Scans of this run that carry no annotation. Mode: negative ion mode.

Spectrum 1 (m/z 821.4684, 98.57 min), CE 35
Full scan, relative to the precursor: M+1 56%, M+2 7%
S > 20 %: m/z 775.2581 289.3060 757.8851 507.4581 249.2379
M 5–20 %: m/z 525.3878 803.2477 307.3110 784.9236 777.4820 511.3707 490.2446 431.3363 711.1818

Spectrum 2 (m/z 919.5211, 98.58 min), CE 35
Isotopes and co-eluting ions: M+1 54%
S > 20 %: m/z 774.5950 775.5540
M 5–20 %: m/z 773.5148 505.3733 506.4738 488.4955 507.5050 431.4013 432.3412 757.4996 756.5275
W ≤ 5 %: m/z 487.4643 413.4232 415.4678

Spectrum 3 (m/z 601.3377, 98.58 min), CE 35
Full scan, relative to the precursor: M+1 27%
S > 20 %: m/z 179.0583 583.5930 582.3922 547.5430
M 5–20 %: m/z 363.2058 563.4327 540.4564 564.7249 542.5963 573.3770 557.5240 558.4861 346.7847
W ≤ 5 %: m/z 516.5474

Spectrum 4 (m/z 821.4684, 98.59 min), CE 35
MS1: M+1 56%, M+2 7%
S > 20 %: m/z 776.2484 804.4453 786.5728 289.2881 774.9904 776.9359
M 5–20 %: m/z 508.4944 778.3334 758.0460 750.7441 611.4668 525.5413 613.4067 618.5909

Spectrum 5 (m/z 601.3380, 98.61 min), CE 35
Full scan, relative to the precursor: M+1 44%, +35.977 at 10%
S > 20 %: m/z 179.1012
M 5–20 %: m/z 582.4826 542.5158 565.4159 338.3163 447.2992 449.4626 585.4576 583.4135 351.3849 564.6498 584.0259 517.4289 540.4785

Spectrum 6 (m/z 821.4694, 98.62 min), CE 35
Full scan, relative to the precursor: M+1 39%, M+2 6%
S > 20 %: m/z 776.2582 775.3546 289.3367 804.5622 758.2438 787.6732 803.7912 525.2318
M 5–20 %: m/z 535.1957 655.6696 290.3336 527.4062 566.3541 757.3174

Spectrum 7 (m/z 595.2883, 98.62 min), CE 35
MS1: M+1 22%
S > 20 %: m/z 315.2111 241.0404 577.4935 279.3208 531.0329 223.1194 551.2752 579.6614
M 5–20 %: m/z 301.2003 578.7568 299.1193 554.8901 527.5058 541.3353

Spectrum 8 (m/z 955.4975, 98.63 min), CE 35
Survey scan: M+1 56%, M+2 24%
S > 20 %: m/z 905.9113 875.1115 753.1266 700.8156 937.0536 843.5044 825.6794 939.2524 775.7159 897.8271 839.5472 909.5098 927.6555 562.6692

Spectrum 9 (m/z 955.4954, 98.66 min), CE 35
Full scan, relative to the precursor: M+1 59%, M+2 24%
S > 20 %: m/z 937.7750 739.2441 919.5131 895.5952 939.0698 909.6187 497.6955
M 5–20 %: m/z 700.7255 911.8686 318.3076 548.4535 941.0195 827.1114 897.8287

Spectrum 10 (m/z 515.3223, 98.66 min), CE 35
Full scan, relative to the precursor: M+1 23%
S > 20 %: m/z 497.2343 469.5531 431.6859 441.5153 389.6654 460.4515 309.3090 261.1279 499.4511 427.3496 269.2304 443.2112 487.4710 471.4012

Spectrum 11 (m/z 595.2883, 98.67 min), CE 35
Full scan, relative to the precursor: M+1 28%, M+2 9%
S > 20 %: m/z 315.0616 577.4346 240.9951 279.2657 541.2698 530.9424 223.0749
M 5–20 %: m/z 301.2687 539.5623 551.3065 487.1466 333.1678 579.1741 549.5478

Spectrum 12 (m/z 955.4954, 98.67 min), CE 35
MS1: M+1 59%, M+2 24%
S > 20 %: m/z 705.6589 822.6240 894.2176 939.9626 912.8250 541.8486 836.1782 647.5590 534.3524 786.7147 892.7227 607.7733 716.1057 895.4761

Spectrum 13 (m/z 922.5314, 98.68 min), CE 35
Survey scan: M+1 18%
S > 20 %: m/z 775.6125 776.6578 774.7941
M 5–20 %: m/z 507.4641 773.7675 506.4075 505.3938 757.5329 433.3589 432.3423 758.5200 489.3292
W ≤ 5 %: m/z 487.4622 488.3091

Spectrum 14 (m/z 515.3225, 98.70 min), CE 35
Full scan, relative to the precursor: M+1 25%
S > 20 %: m/z 496.8931 469.3846 276.0002 479.1700 302.2408 344.6764
M 5–20 %: m/z 319.2074 347.6511 368.4000 446.7923 453.8005 488.3489 500.6075 449.5452

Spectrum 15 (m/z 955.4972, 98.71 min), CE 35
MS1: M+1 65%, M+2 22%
S > 20 %: m/z 817.6699 440.0713 909.7960 926.7651 940.1600 603.4683 895.7182 741.3942 892.0275 737.3552 911.5624 700.9693 488.5380 916.0871

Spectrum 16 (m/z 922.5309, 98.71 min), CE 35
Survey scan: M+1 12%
S > 20 %: m/z 775.5820 776.5644 774.6143
M 5–20 %: m/z 507.3839 506.3905 773.7274 757.6301 432.3619 488.4439 489.4032
W ≤ 5 %: m/z 487.4334 433.4169 758.5931 415.4519

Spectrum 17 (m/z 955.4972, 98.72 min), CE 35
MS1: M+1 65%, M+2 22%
S > 20 %: m/z 469.2834
M 5–20 %: m/z 681.7736
W ≤ 5 %: m/z 938.8531 779.3040 505.5392 921.2785 925.8577 880.5439

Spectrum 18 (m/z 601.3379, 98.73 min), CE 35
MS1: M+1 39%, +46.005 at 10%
S > 20 %: m/z 179.1077 556.3156 180.1537
M 5–20 %: m/z 583.3185 558.2779 584.4012 306.9010 432.3906 547.1988 565.6942 431.2830 346.3550
W ≤ 5 %: m/z 581.2401 457.3777

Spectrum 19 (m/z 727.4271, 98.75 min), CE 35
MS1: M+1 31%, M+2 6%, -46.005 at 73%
S > 20 %: m/z 681.2605 277.3191 405.4610
M 5–20 %: m/z 709.5181 663.2993 580.7701 581.6337 251.1498 447.4325 469.1851 625.1394 711.2033 691.4329 609.8204

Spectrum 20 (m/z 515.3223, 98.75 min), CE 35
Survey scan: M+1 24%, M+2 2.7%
S > 20 %: m/z 470.4802 498.4921 472.2170 499.7068 279.1577 346.6575 432.0738 488.6719 445.3527 501.4053 459.2567 264.9287 394.2350 423.1191

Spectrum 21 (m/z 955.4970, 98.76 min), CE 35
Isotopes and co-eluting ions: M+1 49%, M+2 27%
S > 20 %: m/z 469.3721
W ≤ 5 %: m/z 911.5776 819.6473 413.1568 689.5947

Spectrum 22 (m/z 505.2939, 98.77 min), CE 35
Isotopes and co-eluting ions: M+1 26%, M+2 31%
S > 20 %: m/z 459.4559 431.4937 461.3406 487.2572
M 5–20 %: m/z 413.2846 463.2961 449.4576 445.8421 486.3601 488.3270 441.2185 386.6907 469.5243 443.8477

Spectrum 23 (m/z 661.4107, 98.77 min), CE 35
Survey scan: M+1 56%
S > 20 %: m/z 616.4855 540.2219 598.4527
M 5–20 %: m/z 618.5395 597.8400 423.2944 644.7723 601.8661 435.9587 401.4368
W ≤ 5 %: m/z 269.2379 631.5254 558.7953 557.3327

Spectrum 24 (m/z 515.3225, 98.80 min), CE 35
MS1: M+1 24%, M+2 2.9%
S > 20 %: m/z 470.2574 473.3439 370.2006 498.4753
M 5–20 %: m/z 484.0334 414.3838 301.3276 233.8538 501.5457 472.3741 265.2288 497.4656 233.0511 293.2874

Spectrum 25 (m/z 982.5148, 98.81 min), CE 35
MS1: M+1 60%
S > 20 %: m/z 461.4875 962.2018 964.6443 299.2359 929.9895 651.8342 871.6677 774.0586 390.4377 702.6760 650.6126 783.8887
M 5–20 %: m/z 835.6248 879.2579

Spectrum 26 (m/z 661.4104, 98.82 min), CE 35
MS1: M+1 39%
S > 20 %: m/z 616.4520 615.8093 540.4749 644.0565 598.2462 524.0004
M 5–20 %: m/z 580.2889 626.3853 558.3569 644.7002 405.3322 385.3036 618.4284 619.0298

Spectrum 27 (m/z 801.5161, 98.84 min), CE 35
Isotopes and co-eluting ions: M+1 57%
S > 20 %: m/z 505.4504 487.3693 413.3760 431.3344
M 5–20 %: m/z 313.2619 727.5379
W ≤ 5 %: m/z 709.4128 551.4529 345.2232 268.9349 507.4373 285.2561

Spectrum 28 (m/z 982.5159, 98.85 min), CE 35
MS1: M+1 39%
S > 20 %: m/z 964.6899 346.3397 347.1671 961.8367 700.5142
M 5–20 %: m/z 492.2517 897.6941 935.9987

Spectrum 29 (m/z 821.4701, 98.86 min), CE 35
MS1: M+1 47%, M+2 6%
S > 20 %: m/z 805.6118 777.3737 763.7900 787.5588 487.4170 699.5314 786.7083 654.3956 776.1807 804.6818
M 5–20 %: m/z 788.9006 757.1899 607.4654 633.6323

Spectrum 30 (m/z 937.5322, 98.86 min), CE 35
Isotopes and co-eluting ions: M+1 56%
S > 20 %: m/z 908.0845 791.6074 684.5891 921.9463 833.5721 448.9797 613.7242 923.3251 537.2843 919.7607 432.2967 875.6734 895.5244 790.7974

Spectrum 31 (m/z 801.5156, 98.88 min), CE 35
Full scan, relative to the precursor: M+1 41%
S > 20 %: m/z 505.3906 487.4369 413.4393 431.3171
M 5–20 %: m/z 313.2449
W ≤ 5 %: m/z 727.7101 345.3614 269.1047 669.4025 757.2051 650.3166

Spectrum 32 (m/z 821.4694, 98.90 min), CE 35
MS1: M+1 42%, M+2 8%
S > 20 %: m/z 786.6273 777.3521 805.6860 804.9534 787.6655 776.4010
M 5–20 %: m/z 739.5759 763.7431 781.4894 569.0367 260.0126 597.8194 657.8697 591.6363

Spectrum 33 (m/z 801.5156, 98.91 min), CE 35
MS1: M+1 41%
S > 20 %: m/z 505.3996 487.3766 488.4637 506.4885 413.3905 431.3115 414.3677
M 5–20 %: m/z 432.4548 727.5236 728.7249 756.5549 710.1707
W ≤ 5 %: m/z 345.3209 507.4650

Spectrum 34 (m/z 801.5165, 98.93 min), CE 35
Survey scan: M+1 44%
S > 20 %: m/z 505.4426 487.3578 488.4764 506.4515 413.3323 431.3477 432.3674 414.3727
M 5–20 %: m/z 728.4108
W ≤ 5 %: m/z 709.4779 285.3495 755.7823 756.8112 642.5709

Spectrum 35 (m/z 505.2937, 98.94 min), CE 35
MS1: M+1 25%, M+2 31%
S > 20 %: m/z 463.3179 460.7256 489.4298 309.2607 356.4119 421.3396 449.4862
M 5–20 %: m/z 431.4005 443.1532 433.3665 454.2794 337.2422 493.0272 241.1516

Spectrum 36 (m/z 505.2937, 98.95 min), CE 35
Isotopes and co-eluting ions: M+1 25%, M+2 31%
S > 20 %: m/z 309.3734 462.1622 461.4781 432.0507 459.5233 487.2889 488.6740 277.2695 476.2024 341.3719 235.9610 422.2006
M 5–20 %: m/z 410.3150 401.2996

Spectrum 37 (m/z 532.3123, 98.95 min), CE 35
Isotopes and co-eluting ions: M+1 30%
S > 20 %: m/z 488.5756 514.4386 496.2571 497.1746 333.3674 395.6710
M 5–20 %: m/z 452.2672 470.7038 480.4976 413.2207 355.1581 490.1842 515.4313 462.8651

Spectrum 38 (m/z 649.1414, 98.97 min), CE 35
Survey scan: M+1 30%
S > 20 %: m/z 605.2865 594.5190
M 5–20 %: m/z 631.3912 612.7807 532.3487 615.8405 514.6807 621.4394 311.8869 449.1170 537.7117 468.4594 575.3735 281.2674

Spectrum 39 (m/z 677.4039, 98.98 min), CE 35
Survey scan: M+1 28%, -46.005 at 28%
S > 20 %: m/z 631.3278 555.1804 225.2120 615.4219 659.5292 269.0208 523.5598 613.4717
M 5–20 %: m/z 389.1509 209.2183 312.2941 612.6506 555.8284 535.0035

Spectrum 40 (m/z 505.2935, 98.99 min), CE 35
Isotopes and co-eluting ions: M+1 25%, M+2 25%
S > 20 %: m/z 460.4352 309.3774 462.2066 443.1575 487.5611 461.4988 432.2776 431.0595 413.2885 447.5237 491.0833 449.3102
M 5–20 %: m/z 403.3772 444.2479

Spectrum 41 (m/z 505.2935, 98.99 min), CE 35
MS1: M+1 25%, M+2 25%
S > 20 %: m/z 463.3508 489.2868 460.3885
M 5–20 %: m/z 449.3659 415.3015 461.3730 423.4670 417.6796
W ≤ 5 %: m/z 294.8383 310.2565 490.5096 462.0803 443.3648 367.4227

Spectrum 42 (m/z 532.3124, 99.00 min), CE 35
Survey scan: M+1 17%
S > 20 %: m/z 514.5453 496.3671 257.9526 243.1329
M 5–20 %: m/z 470.7449 397.4531 261.8607 243.8784 465.6710 351.3790 271.9871 449.1049 286.0587 410.2563

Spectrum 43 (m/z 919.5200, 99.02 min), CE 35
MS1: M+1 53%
S > 20 %: m/z 773.5380
M 5–20 %: m/z 505.4125 487.3877 431.4317 413.4089 755.5853

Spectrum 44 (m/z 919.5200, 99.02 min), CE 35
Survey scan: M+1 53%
S > 20 %: m/z 773.5850 774.5488
M 5–20 %: m/z 505.4433 487.3963 431.3606 413.3657 755.5327
W ≤ 5 %: m/z 506.4325 756.6109 488.3879

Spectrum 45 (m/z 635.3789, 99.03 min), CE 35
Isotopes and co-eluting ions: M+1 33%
S > 20 %: m/z 277.2555 299.1217 617.2888 618.2413 597.5174
M 5–20 %: m/z 593.3234 599.5135 551.4629 592.0870 589.1043 355.2015 581.1903 575.5958 549.5745

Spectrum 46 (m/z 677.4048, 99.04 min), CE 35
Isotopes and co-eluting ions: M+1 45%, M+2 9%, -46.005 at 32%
S > 20 %: m/z 631.4739 555.4245 537.6353 613.3970 556.1738 630.6163 641.2170
M 5–20 %: m/z 627.9385 626.2991 495.2900 633.6204 519.2772 623.5514 497.2949

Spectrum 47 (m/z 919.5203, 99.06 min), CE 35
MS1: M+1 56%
S > 20 %: m/z 773.6716 505.4810
M 5–20 %: m/z 487.4525 431.4606 413.3270 773.0684 755.5374

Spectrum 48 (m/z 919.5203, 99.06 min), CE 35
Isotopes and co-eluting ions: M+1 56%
S > 20 %: m/z 773.5516 774.5455
M 5–20 %: m/z 505.3702 487.3624 431.3220 506.4695 755.5477
W ≤ 5 %: m/z 413.3012 488.4326 432.3636 756.5875

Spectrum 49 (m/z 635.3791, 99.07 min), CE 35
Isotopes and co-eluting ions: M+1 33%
S > 20 %: m/z 277.1687 299.1342 617.4724 593.2106 599.5012 588.9034 278.1465
M 5–20 %: m/z 491.1270 549.5811 573.6625 521.5821 592.0845 576.6191 589.6888

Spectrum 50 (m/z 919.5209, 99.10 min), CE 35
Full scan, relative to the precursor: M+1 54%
S > 20 %: m/z 774.5865 775.5569 773.6736
M 5–20 %: m/z 505.3379 506.3636 488.3691 756.4537 487.3539
W ≤ 5 %: m/z 431.3223 413.3230 414.3923 432.3971 507.4013 489.4352

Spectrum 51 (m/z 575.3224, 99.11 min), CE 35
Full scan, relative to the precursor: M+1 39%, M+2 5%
S > 20 %: m/z 519.4833 521.6276 531.3464
M 5–20 %: m/z 557.5864 277.2365 545.6408 559.5574 455.5274 529.0477 503.5557 513.6854
W ≤ 5 %: m/z 529.8868 499.2083 493.5692

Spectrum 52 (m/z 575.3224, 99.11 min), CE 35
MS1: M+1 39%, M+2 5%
S > 20 %: m/z 520.4022 278.2883 558.8660
M 5–20 %: m/z 529.6506 531.9506 462.3880 540.4337 521.0373 572.2849 504.3119 532.6256 228.1381 409.4090 368.3576

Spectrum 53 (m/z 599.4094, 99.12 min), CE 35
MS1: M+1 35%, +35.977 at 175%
S > 20 %: m/z 581.5905 563.4456
M 5–20 %: m/z 541.2280 515.3353 327.1524 553.6204 584.4660 339.0163 431.4213
W ≤ 5 %: m/z 336.3208 583.2002 439.3959 533.5962 521.6134

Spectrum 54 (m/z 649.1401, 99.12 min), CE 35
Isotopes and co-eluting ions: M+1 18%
S > 20 %: m/z 605.2768 631.6324 630.6432 604.5884 594.7141
M 5–20 %: m/z 559.4849 587.6142 368.3356 532.3605 413.8492 616.3622 602.5945 597.3432 565.2401

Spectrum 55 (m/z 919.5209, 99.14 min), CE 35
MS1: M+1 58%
S > 20 %: m/z 774.5826 775.5983 773.6785
M 5–20 %: m/z 506.4401 505.4064 432.3102 414.3923 488.4974 487.4474 431.3080 756.5842
W ≤ 5 %: m/z 489.4742 413.3404 507.3560

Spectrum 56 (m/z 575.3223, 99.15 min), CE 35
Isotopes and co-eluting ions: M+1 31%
S > 20 %: m/z 520.5398 530.0256
M 5–20 %: m/z 521.5040 558.4604 237.0571 282.2343 391.3860 401.0722 557.5818 532.2708 482.3785 255.1771 278.1561 406.4974

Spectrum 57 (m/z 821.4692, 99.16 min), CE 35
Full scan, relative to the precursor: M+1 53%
S > 20 %: m/z 775.5292 289.3348 249.1273 757.3582 777.7165 803.7123 772.3685 805.2109
M 5–20 %: m/z 493.4253 507.2183 566.9886 525.2147 387.2215 802.8254

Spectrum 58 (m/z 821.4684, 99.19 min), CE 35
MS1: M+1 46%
S > 20 %: m/z 775.1151 289.1822 757.4593 775.7868 249.1446
M 5–20 %: m/z 507.4222 803.4414 525.2463 763.4283 806.8862 253.0069 804.0889 294.3220 307.2818

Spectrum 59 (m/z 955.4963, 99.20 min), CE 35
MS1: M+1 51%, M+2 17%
S > 20 %: m/z 939.0870 537.6143 865.6624 919.6552 549.5706 911.7949 699.9070 871.2896 912.7874 852.9246 937.0651 830.8354 937.7812 698.4604

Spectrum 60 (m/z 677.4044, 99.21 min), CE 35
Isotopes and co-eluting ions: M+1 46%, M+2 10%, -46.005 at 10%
S > 20 %: m/z 614.4105 632.2531 660.3508 556.4774 597.0624 225.1729 550.3200 596.1507 383.3719 454.2071 606.8480 615.9890
M 5–20 %: m/z 293.0815 534.2219

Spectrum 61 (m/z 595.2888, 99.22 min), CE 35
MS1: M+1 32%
S > 20 %: m/z 315.1360 577.5458 240.9696 279.3332
M 5–20 %: m/z 559.4373 578.5175 530.9359 521.7128 551.5761 579.6058 527.5993 575.9777 533.3235 339.1567

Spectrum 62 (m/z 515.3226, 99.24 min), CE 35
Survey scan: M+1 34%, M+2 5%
S > 20 %: m/z 497.5057 469.3529 471.3453 385.2632 461.3029 498.3223 391.7108 509.3906 427.5073 500.5060 411.3442 311.0787 381.4529
M 5–20 %: m/z 472.4968

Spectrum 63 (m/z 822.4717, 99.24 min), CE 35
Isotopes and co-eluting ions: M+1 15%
S > 20 %: m/z 775.2339 289.2835 776.2299 786.5322 757.3777 758.4926 804.6501 249.1589 526.2454 307.3122 290.2218 803.7600 253.1195
M 5–20 %: m/z 635.4624

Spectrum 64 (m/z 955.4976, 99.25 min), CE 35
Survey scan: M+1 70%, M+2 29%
S > 20 %: m/z 867.9283 708.8092 909.4096 911.9246 939.1235 781.3857 467.5245 349.3304 917.1994 341.3888 655.5759 870.9969 659.0174 825.5495

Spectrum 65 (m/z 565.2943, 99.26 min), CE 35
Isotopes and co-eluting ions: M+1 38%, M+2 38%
S > 20 %: m/z 269.1536 463.3026 546.7438 519.5582 550.2309 535.7482 527.2834 477.4816 521.5864 523.5094 270.1685 561.0181 303.8505 433.4264

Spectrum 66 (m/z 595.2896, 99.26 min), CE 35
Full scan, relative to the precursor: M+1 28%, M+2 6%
S > 20 %: m/z 315.1812 577.5698 241.0236 531.1025 551.4467 310.1226 576.4875 549.2778
M 5–20 %: m/z 223.0854 333.1498 527.5128 579.6573 550.6067 541.7372

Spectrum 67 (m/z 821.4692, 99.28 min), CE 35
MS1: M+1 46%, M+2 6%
S > 20 %: m/z 776.3748 758.3543 775.2030 289.1642 786.7012
M 5–20 %: m/z 290.2897 804.7889 526.1582 688.7230 507.4719 757.1714 525.3318 803.7797 307.2371

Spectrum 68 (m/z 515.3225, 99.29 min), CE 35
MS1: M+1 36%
S > 20 %: m/z 497.1633 471.1500 469.5322 459.3199 314.2853 480.2454 453.3501 441.6593
M 5–20 %: m/z 509.3280 431.4219 404.7131 189.0444 178.9800 443.0845

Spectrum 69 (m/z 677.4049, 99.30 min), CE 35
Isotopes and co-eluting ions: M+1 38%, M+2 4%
S > 20 %: m/z 614.4959 632.3351 634.7490 660.5657 594.2703 556.4280
M 5–20 %: m/z 613.5683 588.2769 597.3968 663.4822 659.8930 618.5759 555.3368 497.5087

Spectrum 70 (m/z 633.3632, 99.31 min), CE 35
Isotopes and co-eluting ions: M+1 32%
S > 20 %: m/z 277.2603 616.3666 587.0512 597.2547
M 5–20 %: m/z 419.4722 615.3264 549.3046 404.0836 614.4959
W ≤ 5 %: m/z 490.3853 577.4606 275.3199 349.2673 580.1028

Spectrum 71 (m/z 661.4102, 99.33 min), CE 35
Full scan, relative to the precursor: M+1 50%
S > 20 %: m/z 616.3547 598.2936
M 5–20 %: m/z 626.3596 540.2985 644.6277 558.2296 643.2332 417.2872
W ≤ 5 %: m/z 408.0313 589.6924 445.8932 580.6357 599.7029 274.2078

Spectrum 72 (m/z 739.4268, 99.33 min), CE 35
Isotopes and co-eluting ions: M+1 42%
S > 20 %: m/z 693.3662
W ≤ 5 %: m/z 459.4743

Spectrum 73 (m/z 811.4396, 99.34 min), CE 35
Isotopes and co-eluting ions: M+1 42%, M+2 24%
S > 20 %: m/z 764.9481 757.6669 791.0703 765.8395 775.4562 727.4142 289.1487 793.3599 479.2838 733.8630
M 5–20 %: m/z 249.2234 481.3103 306.9918 485.2941

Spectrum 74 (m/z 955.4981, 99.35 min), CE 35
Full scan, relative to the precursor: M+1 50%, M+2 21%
S > 20 %: m/z 627.5091 821.6077 703.8813 939.6911 901.3185 892.4962 446.8647 926.7520
M 5–20 %: m/z 469.4665 626.4031 895.9080 882.8796 921.6426

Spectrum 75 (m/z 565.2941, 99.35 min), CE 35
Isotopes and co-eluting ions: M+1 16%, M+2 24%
S > 20 %: m/z 547.2831 519.6985 548.9411 433.2893 537.5203 481.5078 271.0445
M 5–20 %: m/z 505.5640 431.9195 475.5023 215.0151 437.4083 224.9839 409.0652

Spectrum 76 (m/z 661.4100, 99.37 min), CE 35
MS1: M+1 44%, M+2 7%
S > 20 %: m/z 616.6018 615.9780 540.6075 580.3136 597.9367 644.4628 558.3802
M 5–20 %: m/z 618.0349 554.4623 522.6962 557.3641 599.8180 647.5249 334.3580

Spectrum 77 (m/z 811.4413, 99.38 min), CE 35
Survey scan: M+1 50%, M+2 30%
S > 20 %: m/z 289.3339 249.1366 764.5352 757.4651 519.5038 756.8505 645.5529 653.9870
M 5–20 %: m/z 579.3307 727.3442 517.5082 775.0563 701.3437 539.3214

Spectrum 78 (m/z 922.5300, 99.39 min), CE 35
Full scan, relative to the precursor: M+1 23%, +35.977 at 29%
S > 20 %: m/z 775.6060 776.6434 774.7830
M 5–20 %: m/z 506.3792 489.4447 507.5175 488.3043 773.9446 508.3586 756.6000 505.3878 414.4742 432.3593 431.3823

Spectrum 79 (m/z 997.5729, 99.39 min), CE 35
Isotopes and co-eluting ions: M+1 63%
S > 20 %: m/z 671.3175 935.7368 936.6335 861.8044 914.7869 845.6279 485.5671 795.2649 706.9423 566.6088 502.0650 662.9200
M 5–20 %: m/z 841.6888 933.0941

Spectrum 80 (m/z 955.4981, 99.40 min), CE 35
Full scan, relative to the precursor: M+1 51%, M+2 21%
S > 20 %: m/z 486.3531 780.0892 937.4092 920.2004 938.4756 759.5681 485.0022 814.3179 791.0661 359.8163 701.7222 523.2332 626.3879 872.1216

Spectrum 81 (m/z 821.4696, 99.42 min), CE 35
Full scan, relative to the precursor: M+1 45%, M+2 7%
S > 20 %: m/z 289.3392 786.5606 777.6813 777.0734 249.3033 290.2719 776.4704 775.8665 759.1634 804.5706 805.4175 806.0683 485.4984 787.7464

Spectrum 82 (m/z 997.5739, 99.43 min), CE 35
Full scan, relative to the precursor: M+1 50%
S > 20 %: m/z 745.5645 699.2712 921.6777 379.6507 697.6414
M 5–20 %: m/z 873.4744 980.8105 627.2283 953.7795

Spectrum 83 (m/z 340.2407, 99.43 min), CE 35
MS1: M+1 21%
S > 20 %: m/z 149.0493 256.2380 188.0619
M 5–20 %: m/z 189.2194 203.0600 271.0939 322.3523 295.3242 325.0001 321.3738
W ≤ 5 %: m/z 323.2662 208.1814 183.0904 120.9559

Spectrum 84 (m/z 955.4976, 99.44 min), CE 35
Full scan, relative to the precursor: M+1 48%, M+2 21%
S > 20 %: m/z 469.3524
M 5–20 %: m/z 786.3975
W ≤ 5 %: m/z 913.6231 698.6110 883.2538 861.1602 661.4168 413.4118 921.6517 425.3562 941.3054 537.3577 744.0268 627.2405

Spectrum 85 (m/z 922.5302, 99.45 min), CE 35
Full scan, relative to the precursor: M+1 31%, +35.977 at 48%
S > 20 %: m/z 775.5417 776.6113 774.5834
M 5–20 %: m/z 506.4540 507.3851 488.5401 505.5798 773.7706 758.7122 432.3860 414.4739 431.4804 757.0960
W ≤ 5 %: m/z 490.4942

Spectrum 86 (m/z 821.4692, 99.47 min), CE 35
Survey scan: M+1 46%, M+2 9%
S > 20 %: m/z 777.4007 290.3335 249.1231 787.7861 776.0464 289.2453 758.5916 786.7778
M 5–20 %: m/z 309.2945 759.5693 805.1230 246.2686 526.1668 508.5091

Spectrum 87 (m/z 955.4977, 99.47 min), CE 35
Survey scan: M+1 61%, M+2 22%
S > 20 %: m/z 469.2330
M 5–20 %: m/z 877.8471
W ≤ 5 %: m/z 704.3123 939.7062 798.6064 379.3088 919.3373 323.3951 627.4267 773.7785 454.1516 413.1909 883.8526 737.6584

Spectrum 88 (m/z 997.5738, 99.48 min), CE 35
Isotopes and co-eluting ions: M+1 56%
S > 20 %: m/z 980.5120 668.1783
M 5–20 %: m/z 789.3713 307.2781 981.7467 953.5228 482.1570 954.3025
W ≤ 5 %: m/z 561.7135 962.3298 730.9135 893.8369 433.1683

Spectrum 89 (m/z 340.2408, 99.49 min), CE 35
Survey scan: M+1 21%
S > 20 %: m/z 149.0423 256.2296 188.0642
M 5–20 %: m/z 203.0800 271.2829 189.1655 322.2301 174.1397 325.1365 172.9916 295.3525 278.3058 296.2062 272.2081

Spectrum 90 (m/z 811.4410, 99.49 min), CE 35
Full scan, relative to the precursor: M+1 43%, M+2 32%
S > 20 %: m/z 794.1472 253.1031 728.2506 521.4467 775.5810 595.7936 431.1431 680.5321 736.1965 743.8688 792.1021 447.3101 795.2164 784.9073

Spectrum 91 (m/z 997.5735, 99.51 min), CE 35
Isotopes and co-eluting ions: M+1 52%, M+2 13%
S > 20 %: m/z 962.0126 920.7335 757.2548 953.4315 980.8737 979.5938 668.3239 981.5464 917.8865 589.9850 929.7089 553.4698 977.9834 594.2362

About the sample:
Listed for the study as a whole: Petroselinum crispum, blank sample
MS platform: LTQ-FT (Thermo Fisher Scientific)
Sample: cultivar: Paramount; tissue: shoot; organism: Petroselinum crispum; treatment: cultivation shelf grown
Title: LC-MS analysis of parsley
Repository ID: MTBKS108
